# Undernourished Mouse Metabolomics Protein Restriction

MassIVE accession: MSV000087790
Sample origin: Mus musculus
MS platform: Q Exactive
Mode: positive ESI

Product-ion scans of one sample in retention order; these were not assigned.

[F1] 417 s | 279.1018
-----
279.1013	100%
149.0278	37%
219.0631	31%
201.0521	23%
204.0498	4%
241.9151	2%
252.0676	2%
171.0405	2%
179.8487	2%
145.8885	2%
-----

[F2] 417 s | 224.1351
-----
224.1345	100%
93.0726	65%
165.0594	38%
113.9671	29%
121.0683	22%
79.0566	21%
141.9628	19%
91.0568	18%
159.9736	18%
58.0670	13%
-----

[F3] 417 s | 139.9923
-----
116.9754	100%
58.0671	28%
57.9368	25%
83.0626	9%
70.0673	8%
55.0310	4%
-----

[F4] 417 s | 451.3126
-----
81.0723	100%
179.0538	100%
76.0237	92%
162.0268	70%
95.0884	44%
116.0202	35%
121.1047	27%
69.0720	25%
109.1043	25%
107.0886	21%
-----

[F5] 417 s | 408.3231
-----
355.2731	100%
373.2845	48%
337.2616	31%
408.3229	16%
159.1214	15%
107.0889	13%
81.0722	12%
105.0732	11%
213.1721	10%
145.1055	10%
-----

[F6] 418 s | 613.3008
-----
462.2808	100%
126.0257	63%
480.2917	56%
498.3021	43%
337.2621	29%
209.1387	23%
319.2521	21%
516.3132	18%
227.1497	18%
213.1696	11%
-----

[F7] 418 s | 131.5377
-----
86.0989	100%
88.0068	57%
97.0125	27%
115.9676	11%
69.0721	6%
79.0013	5%
116.9753	3%
-----

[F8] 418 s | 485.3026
-----
313.2827	100%
57.0718	26%
151.0800	18%
71.0875	18%
98.9870	17%
95.0884	11%
85.1037	10%
81.0723	10%
126.0257	9%
155.0147	8%
-----

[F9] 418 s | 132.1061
-----
86.0989	100%
88.0068	47%
89.0046	25%
97.0124	24%
98.0101	12%
115.9676	6%
117.9629	5%
69.0720	5%
79.0012	3%
132.1060	2%
-----

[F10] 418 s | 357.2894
-----
357.2889	100%
95.0885	26%
81.0721	23%
107.0888	18%
109.1044	17%
93.0725	17%
135.1208	16%
119.0891	15%
215.1854	15%
121.1047	14%
-----

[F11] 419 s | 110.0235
-----
87.0067	100%
78.0010	19%
96.0121	7%
88.0069	4%
97.0126	2%
-----

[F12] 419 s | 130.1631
-----
130.1629	100%
88.1147	41%
87.0066	40%
78.0010	14%
74.0986	11%
113.9673	11%
57.0718	8%
74.0257	7%
84.0831	3%
96.0120	2%
-----

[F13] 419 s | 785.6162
-----
357.2889	100%
95.0883	15%
81.0723	15%
339.2781	12%
107.0887	11%
109.1045	10%
135.1207	10%
121.1048	9%
133.1052	9%
93.0726	9%
-----

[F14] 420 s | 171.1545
-----
72.0465	100%
171.1543	96%
89.0735	80%
83.0881	28%
55.0561	20%
125.1000	3%
-----

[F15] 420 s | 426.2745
-----
285.2508	100%
62.0621	27%
57.0718	22%
71.0876	16%
254.2549	10%
85.1038	9%
95.0885	8%
365.2191	8%
408.2628	7%
81.0724	6%
-----

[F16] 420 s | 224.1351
-----
224.1346	100%
93.0727	63%
165.0596	39%
113.9671	34%
121.0684	20%
79.0566	20%
91.0570	18%
141.9630	16%
159.9741	16%
58.0671	14%
-----

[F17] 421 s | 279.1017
-----
279.1015	100%
149.0280	43%
219.0631	34%
201.0526	30%
173.0571	4%
81.0722	3%
95.0882	3%
108.0477	3%
263.0731	2%
50.0282	2%
-----

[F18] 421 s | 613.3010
-----
462.2809	100%
126.0258	81%
480.2919	54%
498.3025	42%
337.2625	32%
209.1390	25%
227.1495	20%
319.2510	19%
199.1542	15%
208.0699	15%
-----

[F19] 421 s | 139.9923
-----
116.9755	100%
58.0671	27%
57.9368	22%
83.0628	11%
70.0672	8%
69.0720	5%
94.9563	4%
-----

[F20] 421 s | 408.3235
-----
355.2737	100%
373.2852	56%
149.1006	44%
337.2623	33%
408.3223	22%
319.2538	18%
93.0726	16%
119.0893	13%
213.1703	12%
81.0723	11%
-----

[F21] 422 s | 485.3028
-----
313.2830	100%
57.0718	26%
98.9871	18%
71.0877	15%
155.0152	11%
95.0883	10%
449.2798	9%
85.1037	8%
81.0723	7%
57.0354	6%
-----

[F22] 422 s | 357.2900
-----
357.2891	100%
95.0884	37%
81.0723	32%
107.0886	25%
135.1210	25%
109.1045	22%
119.0894	20%
121.1049	20%
105.0729	19%
93.0730	19%
-----

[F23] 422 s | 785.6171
-----
357.2890	100%
81.0723	13%
95.0884	13%
339.2781	12%
135.1209	11%
107.0887	11%
215.1860	9%
121.1048	8%
109.1045	8%
93.0727	8%
-----

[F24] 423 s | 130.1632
-----
130.1629	100%
88.1147	50%
87.0066	46%
74.0986	11%
78.0011	10%
113.9671	9%
57.0718	8%
74.0257	4%
84.0832	3%
96.0120	2%
-----

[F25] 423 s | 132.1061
-----
86.0990	100%
88.0069	41%
89.0047	25%
97.0126	19%
98.0103	12%
115.9676	8%
69.0720	7%
79.0012	4%
132.1060	3%
117.9631	3%
-----

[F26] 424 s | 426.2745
-----
285.2508	100%
62.0621	25%
57.0718	18%
71.0877	12%
254.2553	10%
95.0883	8%
85.1038	7%
365.2191	7%
81.0723	6%
408.2629	6%
-----

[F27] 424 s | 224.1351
-----
224.1347	100%
93.0727	73%
165.0596	41%
113.9671	35%
121.0685	28%
79.0566	23%
141.9630	19%
159.9738	18%
91.0570	18%
58.0671	15%
-----

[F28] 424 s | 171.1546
-----
72.0466	100%
171.1543	95%
89.0736	79%
83.0880	25%
55.0562	17%
-----

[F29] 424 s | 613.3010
-----
462.2808	100%
126.0258	68%
480.2916	55%
498.3033	45%
337.2621	36%
209.1388	24%
319.2512	19%
227.1499	18%
208.0700	16%
516.3138	15%
-----

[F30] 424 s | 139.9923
-----
116.9755	100%
58.0672	34%
57.9368	26%
83.0626	14%
70.0672	10%
139.9917	7%
122.1009	5%
54.9490	5%
-----

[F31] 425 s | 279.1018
-----
279.1016	100%
149.0279	45%
219.0636	41%
201.0526	25%
173.0572	6%
124.0905	5%
121.0323	3%
105.1009	2%
272.2883	2%
57.0716	2%
-----

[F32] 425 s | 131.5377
-----
86.0990	100%
88.0069	57%
97.0125	23%
115.9676	9%
69.0719	6%
116.9753	4%
79.0013	4%
87.0064	2%
-----

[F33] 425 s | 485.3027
-----
313.2829	100%
57.0718	31%
98.9871	17%
71.0877	16%
155.0149	11%
95.0883	11%
85.1038	10%
449.2762	8%
81.0722	8%
109.1044	6%
-----

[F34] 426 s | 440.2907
-----
299.2669	100%
57.0718	20%
71.0877	13%
95.0884	12%
81.0723	10%
57.0354	9%
69.0720	8%
85.1037	7%
67.0563	6%
83.0880	6%
-----

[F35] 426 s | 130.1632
-----
130.1630	100%
87.0067	66%
88.1147	42%
78.0011	12%
113.9673	11%
74.0987	11%
57.0718	8%
74.0260	6%
96.0124	4%
84.0834	3%
-----

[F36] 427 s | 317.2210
-----
317.2202	100%
271.2132	16%
107.0886	15%
93.0726	15%
253.2033	14%
215.1497	11%
81.0721	9%
163.1164	9%
189.1343	8%
133.1059	7%
-----

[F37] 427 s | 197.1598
-----
57.0719	100%
141.0953	85%
197.1594	67%
95.0885	19%
83.0516	16%
127.0795	6%
123.0847	5%
146.0449	5%
52.9103	3%
52.9417	3%
-----

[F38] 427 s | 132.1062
-----
86.0990	100%
88.0069	51%
89.0046	30%
97.0125	18%
98.0103	14%
115.9677	10%
69.0720	7%
117.9631	5%
79.0014	3%
132.1055	3%
-----

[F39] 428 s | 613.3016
-----
462.2809	100%
126.0258	80%
480.2917	64%
498.3026	48%
337.2622	41%
209.1385	25%
319.2514	23%
227.1503	22%
516.3146	20%
208.0696	16%
-----

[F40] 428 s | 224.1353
-----
224.1346	100%
93.0726	71%
113.9671	40%
165.0595	35%
159.9738	22%
121.0684	22%
79.0565	21%
141.9628	18%
91.0570	18%
58.0671	15%
-----

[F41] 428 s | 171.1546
-----
171.1543	100%
72.0466	97%
89.0736	86%
83.0880	27%
55.0561	18%
100.1150	4%
145.1890	3%
-----

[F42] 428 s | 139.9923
-----
116.9754	100%
58.0672	37%
57.9368	31%
83.0629	11%
98.9641	7%
69.0721	6%
70.0672	6%
58.0696	6%
77.9180	4%
-----

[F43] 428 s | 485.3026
-----
313.2828	100%
57.0719	31%
98.9872	21%
71.0877	21%
155.0150	12%
85.1037	10%
95.0883	10%
81.0723	8%
449.2792	7%
57.0354	6%
-----

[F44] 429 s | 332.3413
-----
91.0569	100%
332.3406	91%
58.0671	33%
240.2757	26%
203.1338	5%
259.1975	3%
121.1047	3%
-----

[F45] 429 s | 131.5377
-----
86.0990	100%
88.0069	77%
97.0124	29%
115.9675	11%
79.0012	6%
69.0720	4%
116.9755	4%
87.0065	3%
-----

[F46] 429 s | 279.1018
-----
279.1013	100%
149.0278	45%
219.0634	38%
201.0524	34%
204.0501	5%
173.0572	5%
124.0904	5%
156.0161	3%
244.1337	3%
220.2543	2%
-----

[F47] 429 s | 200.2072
-----
200.2069	100%
130.1631	22%
128.9545	14%
144.1425	14%
88.0783	13%
74.0986	10%
57.0718	7%
146.9654	7%
55.9362	7%
71.0511	5%
-----

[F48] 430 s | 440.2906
-----
299.2668	100%
57.0718	27%
71.0877	16%
95.0883	13%
81.0723	10%
57.0354	9%
69.0720	9%
85.1037	8%
67.0563	6%
83.0880	5%
-----

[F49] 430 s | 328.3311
-----
310.3194	100%
56.0514	15%
55.0562	11%
280.3079	10%
67.0563	8%
81.0722	8%
95.0882	8%
57.0718	7%
292.3088	7%
69.0719	7%
-----

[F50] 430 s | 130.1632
-----
130.1629	100%
87.0066	67%
88.1147	43%
78.0010	17%
113.9670	14%
74.0986	11%
57.0717	7%
72.0829	5%
74.0259	4%
86.0090	4%
-----

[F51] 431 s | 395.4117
-----
84.0833	100%
395.4108	94%
58.0671	57%
123.1205	38%
81.0723	16%
256.2709	8%
378.3843	7%
322.3210	6%
57.0718	4%
95.0884	3%
-----

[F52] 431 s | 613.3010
-----
462.2809	100%
126.0257	76%
480.2913	51%
498.3030	43%
337.2616	33%
209.1382	27%
319.2502	22%
516.3143	18%
227.1501	17%
208.0701	16%
-----

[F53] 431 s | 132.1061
-----
86.0990	100%
88.0069	53%
89.0046	25%
97.0125	24%
98.0102	16%
115.9674	9%
69.0719	7%
117.9628	5%
116.9756	3%
79.0014	3%
-----

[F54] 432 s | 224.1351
-----
224.1347	100%
93.0727	82%
113.9671	46%
165.0595	41%
79.0566	27%
159.9740	27%
121.0684	26%
141.9629	24%
91.0569	20%
58.0670	17%
-----

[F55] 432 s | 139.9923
-----
98.0742	100%
116.9755	58%
122.0750	35%
99.0583	25%
58.0307	24%
58.0671	20%
57.9368	16%
57.0466	12%
70.0673	10%
83.0627	8%
-----

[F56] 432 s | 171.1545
-----
72.0466	100%
89.0735	100%
171.1543	100%
83.0880	30%
55.0561	25%
113.1107	4%
80.9061	3%
113.1470	3%
84.8741	3%
-----

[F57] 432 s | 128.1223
-----
111.0949	100%
70.0672	48%
85.0785	16%
86.0627	11%
82.0676	10%
128.1219	9%
58.0670	8%
100.0786	7%
59.0623	5%
100.0898	3%
-----

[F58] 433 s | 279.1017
-----
279.1014	100%
219.0637	40%
149.0278	33%
201.0525	30%
173.0565	6%
57.0719	3%
204.0492	3%
148.1299	2%
95.0524	2%
92.0525	2%
-----

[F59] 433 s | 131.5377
-----
86.0990	100%
88.0069	67%
97.0125	26%
115.9676	11%
69.0721	5%
79.0013	4%
116.9753	3%
87.0068	2%
-----

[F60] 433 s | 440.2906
-----
299.2668	100%
57.0718	22%
62.0620	21%
71.0876	13%
95.0884	10%
268.2714	9%
81.0723	8%
85.1037	7%
69.0720	6%
379.2341	6%
-----

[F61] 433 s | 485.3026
-----
313.2828	100%
57.0718	29%
98.9872	19%
71.0876	16%
85.1037	11%
155.0151	9%
95.0882	9%
81.0721	9%
449.2785	7%
83.0878	6%
-----

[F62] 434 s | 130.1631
-----
130.1630	100%
87.0067	66%
88.1147	49%
78.0011	14%
113.9671	13%
72.0829	13%
57.0718	11%
74.0987	10%
96.0122	6%
74.0259	5%
-----

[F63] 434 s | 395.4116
-----
84.0832	100%
395.4107	87%
58.0671	55%
123.1205	30%
81.0723	12%
318.6993	8%
333.9055	7%
85.0680	6%
-----

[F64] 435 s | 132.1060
-----
86.0989	100%
88.0069	46%
89.0046	27%
97.0124	16%
98.0102	12%
115.9678	8%
69.0720	6%
117.9629	4%
132.1059	3%
72.0830	2%
-----

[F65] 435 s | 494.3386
-----
104.1102	100%
184.0788	76%
86.0991	46%
494.3388	40%
125.0039	29%
213.9622	16%
60.0827	15%
98.9868	13%
93.0722	8%
458.1207	8%
-----

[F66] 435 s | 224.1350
-----
224.1347	100%
93.0727	64%
113.9671	42%
165.0596	39%
159.9738	29%
141.9628	24%
79.0566	21%
121.0684	19%
91.0570	15%
58.0671	12%
-----

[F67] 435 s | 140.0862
-----
116.9755	100%
98.0742	76%
140.0859	44%
122.0751	43%
58.0671	32%
58.0308	24%
99.0580	21%
57.9368	19%
83.0629	13%
70.0674	8%
-----

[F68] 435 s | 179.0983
-----
137.0864	100%
95.0632	53%
68.0516	27%
179.0980	17%
120.0592	11%
69.0469	10%
110.0749	8%
83.0629	4%
-----

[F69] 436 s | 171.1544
-----
171.1543	100%
72.0465	94%
89.0735	85%
83.0880	32%
55.0562	20%
-----

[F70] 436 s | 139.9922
-----
98.0742	100%
116.9755	45%
122.0748	34%
99.0581	29%
58.0307	24%
58.0671	24%
57.9367	15%
70.0673	8%
57.0466	7%
123.0956	6%
-----

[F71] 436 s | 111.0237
-----
88.0068	100%
70.0672	83%
97.0125	57%
93.0474	10%
87.0065	9%
83.0629	8%
79.0013	5%
68.0514	5%
69.0468	4%
55.0561	4%
-----

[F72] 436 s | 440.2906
-----
299.2669	100%
57.0718	25%
62.0621	23%
71.0876	16%
95.0884	11%
81.0723	9%
268.2710	9%
85.1037	8%
69.0719	7%
109.1045	6%
-----

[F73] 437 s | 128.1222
-----
111.0950	100%
70.0672	65%
85.0785	17%
128.1220	11%
58.0671	10%
86.0627	7%
100.0787	6%
82.0674	6%
59.0624	5%
68.0517	4%
-----

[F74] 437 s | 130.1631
-----
130.1629	100%
87.0066	46%
88.1146	41%
72.0829	21%
78.0011	17%
74.0986	11%
113.9670	11%
57.0719	9%
85.0786	8%
113.0742	8%
-----

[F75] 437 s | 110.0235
-----
87.0067	100%
78.0011	25%
69.0468	19%
96.0122	8%
68.0516	5%
93.0479	5%
-----

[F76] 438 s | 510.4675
-----
189.1331	100%
149.1004	93%
411.3734	44%
151.0798	12%
95.0883	11%
203.1493	9%
175.1166	9%
69.0719	8%
81.0723	6%
191.1129	6%
-----

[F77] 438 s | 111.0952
-----
111.0951	100%
88.0069	29%
70.0673	23%
97.0124	21%
89.0047	5%
94.0681	2%
68.0516	2%
96.0707	2%
98.0104	2%
93.0477	2%
-----

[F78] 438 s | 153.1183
-----
89.0046	100%
153.1179	95%
112.0902	56%
98.0103	38%
111.0825	26%
111.0950	19%
70.0672	19%
136.0909	18%
88.0068	17%
110.0742	17%
-----

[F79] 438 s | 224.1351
-----
224.1347	100%
93.0727	72%
113.9672	41%
165.0595	39%
159.9738	29%
121.0685	24%
79.0566	24%
141.9629	24%
91.0569	17%
97.9716	13%
-----

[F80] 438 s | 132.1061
-----
86.0989	100%
88.0069	47%
89.0046	26%
97.0125	21%
98.0101	10%
115.9673	7%
69.0720	7%
117.9630	5%
132.1057	3%
79.0012	3%
-----

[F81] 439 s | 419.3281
-----
149.0278	100%
71.0878	93%
57.0718	51%
85.1037	44%
127.1517	10%
229.8817	6%
50.9950	5%
-----

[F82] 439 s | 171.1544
-----
72.0466	100%
171.1542	87%
89.0736	84%
83.0880	25%
55.0562	16%
154.1387	7%
113.1109	7%
111.0955	5%
100.1152	3%
133.0227	3%
-----

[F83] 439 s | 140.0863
-----
98.0743	100%
122.0750	48%
140.0860	47%
116.9755	47%
99.0583	30%
58.0307	28%
58.0671	22%
57.9368	11%
57.0466	10%
71.0625	7%
-----

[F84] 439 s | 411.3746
-----
149.1007	100%
189.1332	91%
175.1168	28%
174.1088	18%
411.3741	14%
203.1487	12%
69.0721	10%
121.1048	8%
93.0724	6%
113.0036	6%
-----

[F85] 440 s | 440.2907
-----
299.2669	100%
62.0621	28%
57.0718	23%
71.0877	16%
95.0885	9%
268.2717	9%
85.1037	8%
422.2790	6%
81.0722	5%
379.2336	5%
-----

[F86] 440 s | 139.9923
-----
98.0742	100%
116.9754	70%
122.0750	42%
58.0307	32%
58.0671	30%
99.0582	25%
57.9367	15%
83.0627	13%
71.0625	11%
57.0466	10%
-----

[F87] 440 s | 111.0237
-----
88.0069	100%
97.0125	54%
70.0673	29%
93.0476	7%
87.0066	6%
79.0009	5%
83.0628	5%
91.1136	4%
93.8836	3%
-----

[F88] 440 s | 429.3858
-----
149.1005	100%
189.1329	58%
175.1168	13%
203.1493	8%
174.1089	8%
411.3738	7%
81.0723	5%
93.0726	5%
95.0882	5%
69.0719	4%
-----

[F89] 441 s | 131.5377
-----
86.0989	100%
88.0068	66%
97.0124	30%
115.9676	11%
69.0719	5%
87.0067	4%
79.0012	3%
116.9754	3%
89.1181	2%
-----

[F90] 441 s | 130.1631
-----
130.1630	100%
87.0066	73%
88.1147	47%
113.9670	17%
78.0011	16%
74.0985	13%
57.0718	10%
96.0122	6%
74.0258	6%
84.0834	3%
-----

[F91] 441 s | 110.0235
-----
87.0066	100%
78.0010	21%
96.0122	9%
72.9393	3%
90.9503	2%
-----

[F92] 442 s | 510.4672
-----
189.1330	100%
149.1005	78%
411.3740	40%
203.1495	12%
175.1169	8%
429.3868	6%
81.0722	5%
55.0560	5%
83.0878	4%
119.0889	4%
-----

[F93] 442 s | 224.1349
-----
224.1347	100%
93.0727	65%
113.9671	57%
165.0595	35%
121.0684	26%
159.9739	26%
79.0566	22%
141.9628	22%
91.0569	17%
97.9716	15%
-----

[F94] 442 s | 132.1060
-----
86.0990	100%
88.0069	60%
89.0046	31%
97.0124	25%
98.0102	14%
115.9677	10%
117.9630	7%
69.0720	5%
79.0012	3%
116.9753	3%
-----

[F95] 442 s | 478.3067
-----
337.2835	100%
62.0621	36%
435.2044	34%
81.0724	28%
67.0562	28%
95.0885	23%
69.0720	17%
55.0561	12%
109.1045	11%
306.2877	11%
-----

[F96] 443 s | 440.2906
-----
299.2668	100%
62.0620	27%
57.0718	18%
71.0877	15%
268.2712	9%
85.1036	8%
95.0883	7%
379.2359	6%
155.0150	6%
81.0721	5%
-----

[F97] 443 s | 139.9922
-----
116.9756	100%
58.0671	41%
57.9368	29%
83.0628	16%
70.0673	12%
69.0719	10%
55.0309	5%
72.0830	5%
98.9642	4%
-----

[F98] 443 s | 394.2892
-----
81.0723	100%
95.0884	60%
122.0307	48%
93.0727	36%
109.1045	36%
149.1370	33%
121.1049	32%
69.0720	31%
107.0887	31%
123.1206	22%
-----

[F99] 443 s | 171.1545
-----
171.1543	100%
72.0465	96%
89.0736	87%
83.0880	29%
55.0562	16%
100.1151	7%
122.9411	3%
50.9394	3%
50.9419	2%
-----

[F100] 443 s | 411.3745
-----
189.1331	100%
149.1006	73%
175.1168	22%
411.3747	13%
174.1092	12%
69.0720	8%
203.1496	7%
93.0725	6%
84.0831	6%
81.0724	5%
-----
